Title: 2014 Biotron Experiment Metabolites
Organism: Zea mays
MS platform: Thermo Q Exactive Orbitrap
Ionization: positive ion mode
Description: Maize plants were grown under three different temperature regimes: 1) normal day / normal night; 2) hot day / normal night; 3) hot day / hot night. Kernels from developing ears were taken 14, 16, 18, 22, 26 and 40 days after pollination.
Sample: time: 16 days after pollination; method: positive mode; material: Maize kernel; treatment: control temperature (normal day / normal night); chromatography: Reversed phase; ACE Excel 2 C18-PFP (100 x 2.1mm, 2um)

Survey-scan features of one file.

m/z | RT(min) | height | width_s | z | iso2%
177.0507 | 1.14 | 1.2e5 | 6 | - | -
163.0075 | 1.14 | 1.2e5 | 6 | - | -
280.0857 | 1.14 | 1.1e5 | 8 | - | -
176.9973 | 1.14 | 1.1e5 | 13 | - | -
230.9783 | 1.14 | 9.7e4 | 12 | - | -
86.9924 | 1.14 | 9.1e4 | 12 | - | -
264.0716 | 1.14 | 8.8e4 | 13 | - | -
140.5070 | 1.14 | 8.7e4 | 6 | - | -
242.1059 | 1.14 | 8.5e4 | 3 | - | -
326.9657 | 1.14 | 6.8e4 | 4 | - | -
174.5164 | 1.14 | 5.7e4 | 3 | - | -
293.0073 | 1.15 | 5.9e5 | 7 | - | -
130.9997 | 1.15 | 5.6e5 | 7 | - | -
99.0558 | 1.15 | 4.6e5 | 319 | - | -
208.9965 | 1.15 | 3.9e5 | 15 | - | -
135.0289 | 1.15 | 2.8e5 | 8 | - | -
203.0044 | 1.15 | 2.6e5 | 15 | - | -
353.0570 | 1.15 | 2.4e5 | 6 | - | -
291.0194 | 1.15 | 2.3e5 | 6 | - | -
170.0425 | 1.15 | 2.2e5 | 9 | - | -
441.0212 | 1.15 | 2.2e5 | 6 | - | -
146.0455 | 1.15 | 1.3e5 | 14 | - | -
404.5546 | 1.15 | 1.1e5 | 10 | 2 | -
381.5332 | 1.15 | 1.1e5 | 9 | - | -
316.0206 | 1.15 | 1.1e5 | 6 | - | -
95.9973 | 1.15 | 1.0e5 | 11 | - | -
244.0345 | 1.15 | 9.9e4 | 4 | - | -
247.9625 | 1.15 | 9.6e4 | 13 | - | -
248.5173 | 1.15 | 9.4e4 | 4 | - | -
194.9673 | 1.15 | 8.9e4 | 6 | - | -
108.0451 | 1.15 | 8.6e4 | 38 | - | -
161.9613 | 1.15 | 8.3e4 | 15 | - | -
236.9545 | 1.15 | 8.1e4 | 16 | - | -
266.1230 | 1.15 | 7.8e4 | 9 | - | -
71.0136 | 1.15 | 6.6e4 | 7 | - | -
310.9725 | 1.15 | 6.5e4 | 3 | - | -
102.5135 | 1.15 | 6.0e4 | 18 | - | -
344.0344 | 1.15 | 6.0e4 | 5 | - | -
234.9538 | 1.16 | 5.2e5 | 13 | - | -
137.0238 | 1.16 | 3.0e5 | 11 | - | -
233.9459 | 1.16 | 2.7e5 | 15 | - | -
228.9827 | 1.16 | 1.7e5 | 8 | - | -
117.0126 | 1.16 | 1.7e5 | 15 | - | -
327.0466 | 1.16 | 9.1e4 | 16 | - | -
248.9891 | 1.16 | 8.9e4 | 9 | - | -
153.0914 | 1.16 | 5.9e4 | 99 | - | -
287.5547 | 1.16 | 5.3e4 | 6 | - | -
229.9752 | 1.17 | 6.9e5 | 14 | - | -
128.0191 | 1.17 | 6.0e5 | 53 | - | -
183.0056 | 1.17 | 4.0e5 | 8 | - | -
125.0236 | 1.17 | 3.4e5 | 141 | - | -
249.0099 | 1.17 | 2.9e5 | 9 | - | -
184.9775 | 1.17 | 2.7e5 | 14 | - | -
590.0917 | 1.17 | 2.4e5 | 15 | - | -
206.9584 | 1.17 | 2.1e5 | 14 | - | -
300.5056 | 1.17 | 2.0e5 | 9 | - | -
172.0969 | 1.17 | 2.0e5 | 9 | - | -
204.9929 | 1.17 | 1.6e5 | 17 | - | -
126.0173 | 1.17 | 1.4e5 | 20 | - | -
231.9747 | 1.17 | 1.3e5 | 12 | - | -
232.0133 | 1.17 | 1.3e5 | 15 | - | -
442.1208 | 1.17 | 1.3e5 | 8 | - | -
497.0112 | 1.17 | 1.1e5 | 9 | - | -
426.9924 | 1.17 | 1.1e5 | 17 | - | -
428.1188 | 1.17 | 8.5e4 | 7 | - | -
246.9931 | 1.17 | 8.4e4 | 8 | - | -
589.0460 | 1.17 | 7.1e4 | 11 | - | -
105.0551 | 1.17 | 5.0e4 | 4 | - | -
203.1031 | 1.18 | 4.1e5 | 11 | - | -
175.0237 | 1.18 | 3.8e5 | 9 | - | -
174.0765 | 1.18 | 3.0e5 | 16 | - | -
119.0839 | 1.18 | 2.8e5 | 11 | - | -
141.0665 | 1.18 | 2.3e5 | 9 | - | -
214.0024 | 1.18 | 2.2e5 | 19 | - | -
346.0643 | 1.18 | 1.4e5 | 5 | - | -
193.0345 | 1.18 | 1.4e5 | 9 | - | -
250.0154 | 1.18 | 1.2e5 | 7 | - | -
187.0581 | 1.18 | 1.0e5 | 16 | - | -
270.9536 | 1.18 | 9.3e4 | 17 | - | -
155.1066 | 1.18 | 7.6e4 | 73 | - | -
279.0547 | 1.20 | 4.9e5 | 6 | 2 | -
242.0179 | 1.20 | 3.8e5 | 7 | - | -
107.5055 | 1.20 | 2.6e5 | 14 | - | -
126.0669 | 1.20 | 1.0e5 | 13 | - | -
272.0656 | 1.20 | 7.8e4 | 31 | - | -
128.9864 | 1.20 | 7.6e4 | 11 | - | -
118.5068 | 1.20 | 6.8e4 | 14 | - | -
242.9615 | 1.20 | 6.1e4 | 13 | - | -
124.0512 | 1.20 | 5.9e4 | 15 | - | -
109.1018 | 1.20 | 4.9e4 | 47 | - | -
210.0609 | 1.21 | 4.2e5 | 13 | - | -
145.5127 | 1.21 | 1.6e5 | 11 | - | -
132.9779 | 1.21 | 9.8e4 | 9 | - | -
84.0564 | 1.21 | 7.6e4 | 184 | - | -
181.9930 | 1.21 | 7.1e4 | 10 | - | -
143.0457 | 1.21 | 5.9e4 | 7 | - | -
129.0184 | 1.22 | 5.1e5 | 11 | - | -
95.0133 | 1.22 | 3.2e5 | 10 | - | -
158.9770 | 1.22 | 2.5e5 | 9 | - | -
207.0800 | 1.22 | 1.9e5 | 11 | - | -
254.0090 | 1.22 | 1.6e5 | 23 | - | -
159.0289 | 1.22 | 1.4e5 | 10 | - | -
154.5179 | 1.22 | 1.0e5 | 13 | - | -
364.9790 | 1.22 | 1.0e5 | 7 | - | -
152.0048 | 1.22 | 1.0e5 | 10 | - | -
305.0847 | 1.22 | 9.3e4 | 5 | - | -
244.1659 | 1.22 | 8.9e4 | 10 | - | -
335.0180 | 1.22 | 8.8e4 | 8 | - | -
219.9854 | 1.22 | 8.6e4 | 12 | - | -
234.9714 | 1.22 | 7.6e4 | 14 | - | -
155.9935 | 1.22 | 7.5e4 | 9 | - | -
230.9908 | 1.22 | 6.4e4 | 6 | - | -
367.0707 | 1.22 | 6.4e4 | 4 | - | -
308.4925 | 1.22 | 6.1e4 | 6 | - | -
101.0716 | 1.22 | 5.4e4 | 97 | - | -
242.5007 | 1.22 | 5.1e4 | 8 | - | -
130.9822 | 1.23 | 4.8e5 | 11 | - | -
128.5105 | 1.23 | 2.2e5 | 11 | - | -
189.0512 | 1.23 | 1.7e5 | 11 | - | -
232.9770 | 1.23 | 1.1e5 | 16 | - | -
271.0216 | 1.23 | 9.7e4 | 5 | - | -
354.9773 | 1.23 | 9.4e4 | 8 | - | -
363.9713 | 1.23 | 7.2e4 | 8 | - | -
173.0924 | 1.23 | 6.8e4 | 15 | - | -
204.0564 | 1.23 | 5.3e4 | 30 | - | -
146.5210 | 1.24 | 5.2e5 | 10 | - | -
263.0245 | 1.24 | 3.2e5 | 7 | - | -
349.0081 | 1.24 | 2.3e5 | 8 | - | -
214.9956 | 1.24 | 1.5e5 | 9 | - | -
214.9663 | 1.24 | 1.3e5 | 15 | - | -
450.0195 | 1.24 | 1.3e5 | 11 | - | -
173.0428 | 1.24 | 9.1e4 | 15 | - | -
321.1144 | 1.24 | 8.8e4 | 16 | - | -
204.0108 | 1.24 | 8.2e4 | 6 | - | -
337.0250 | 1.24 | 8.0e4 | 9 | - | -
192.0105 | 1.24 | 7.3e4 | 5 | - | -
240.9622 | 1.24 | 6.8e4 | 12 | - | -
270.9772 | 1.24 | 6.5e4 | 16 | - | -
321.5108 | 1.24 | 6.4e4 | 7 | - | -
111.0671 | 1.24 | 6.3e4 | 67 | - | -
314.5213 | 1.24 | 5.9e4 | 10 | - | -
144.1021 | 1.24 | 4.9e4 | 9 | - | -
176.0922 | 1.25 | 6.6e5 | 10 | 1 | -
196.0132 | 1.25 | 4.4e5 | 8 | 2 | -
349.1100 | 1.25 | 2.3e5 | 11 | - | -
256.0819 | 1.25 | 1.4e5 | 14 | - | -
117.0025 | 1.25 | 9.7e4 | 14 | - | -
142.0980 | 1.25 | 8.6e4 | 181 | - | -
217.1182 | 1.25 | 8.4e4 | 8 | - | -
284.0275 | 1.25 | 6.4e4 | 5 | - | -
280.1387 | 1.25 | 5.9e4 | 3 | - | -
111.0084 | 1.25 | 5.6e4 | 8 | - | -
152.0706 | 1.25 | 5.2e4 | 10 | - | -
224.0944 | 1.27 | 3.4e5 | 12 | - | -
191.0487 | 1.27 | 1.5e5 | 12 | - | -
276.9638 | 1.27 | 1.4e5 | 8 | - | -
221.0040 | 1.27 | 1.4e5 | 9 | - | -
238.9666 | 1.27 | 1.0e5 | 10 | - | -
132.0081 | 1.27 | 8.9e4 | 6 | - | -
139.5124 | 1.27 | 8.7e4 | 11 | - | -
171.0767 | 1.27 | 6.0e4 | 14 | - | -
147.0231 | 1.27 | 5.4e4 | 7 | - | -
188.0235 | 1.27 | 5.2e4 | 7 | - | -
126.0079 | 1.28 | 3.2e5 | 10 | - | -
138.0176 | 1.28 | 2.3e5 | 10 | - | -
239.0141 | 1.28 | 2.2e5 | 11 | - | -
91.0280 | 1.28 | 1.6e5 | 13 | - | -
85.0654 | 1.28 | 8.4e4 | 26 | - | -
260.9910 | 1.29 | 3.0e5 | 12 | 1 | -
345.0764 | 1.29 | 1.7e5 | 7 | - | -
166.0261 | 1.29 | 1.7e5 | 10 | - | -
135.0131 | 1.29 | 1.5e5 | 10 | - | -
162.0173 | 1.29 | 1.3e5 | 6 | - | -
241.0801 | 1.29 | 5.5e4 | 8 | - | -
211.1056 | 1.30 | 6.2e5 | 10 | 1 | -
149.0234 | 1.30 | 3.7e5 | 9 | - | -
103.5210 | 1.30 | 2.1e5 | 7 | - | -
115.0288 | 1.30 | 2.0e5 | 7 | - | -
227.0796 | 1.30 | 1.8e5 | 8 | - | -
271.9847 | 1.30 | 1.3e5 | 9 | - | -
126.0917 | 1.30 | 1.0e5 | 20 | - | -
229.9503 | 1.30 | 8.6e4 | 12 | - | -
238.0915 | 1.30 | 6.4e4 | 15 | - | -
170.9771 | 1.30 | 5.7e4 | 4 | - | -
181.0080 | 1.30 | 5.2e4 | 3 | - | -
174.9917 | 1.31 | 2.0e5 | 8 | - | -
153.0132 | 1.31 | 1.5e5 | 7 | - | -
135.0031 | 1.31 | 9.5e4 | 7 | - | -
193.0024 | 1.31 | 8.4e4 | 8 | - | -
378.9620 | 1.31 | 5.7e4 | 7 | - | -
165.9908 | 1.31 | 5.1e4 | 6 | - | -
213.0156 | 1.33 | 1.7e5 | 16 | - | -
270.0149 | 1.33 | 1.2e5 | 9 | - | -
127.1120 | 1.33 | 6.5e4 | 82 | - | -
408.9942 | 1.34 | 1.5e5 | 9 | - | -
362.9896 | 1.34 | 8.5e4 | 10 | - | -
207.9673 | 1.34 | 5.8e4 | 7 | - | -
284.1345 | 1.34 | 5.5e4 | 7 | - | -
649.0777 | 1.34 | 5.3e4 | 3 | - | -
369.0077 | 1.35 | 9.3e4 | 16 | - | -
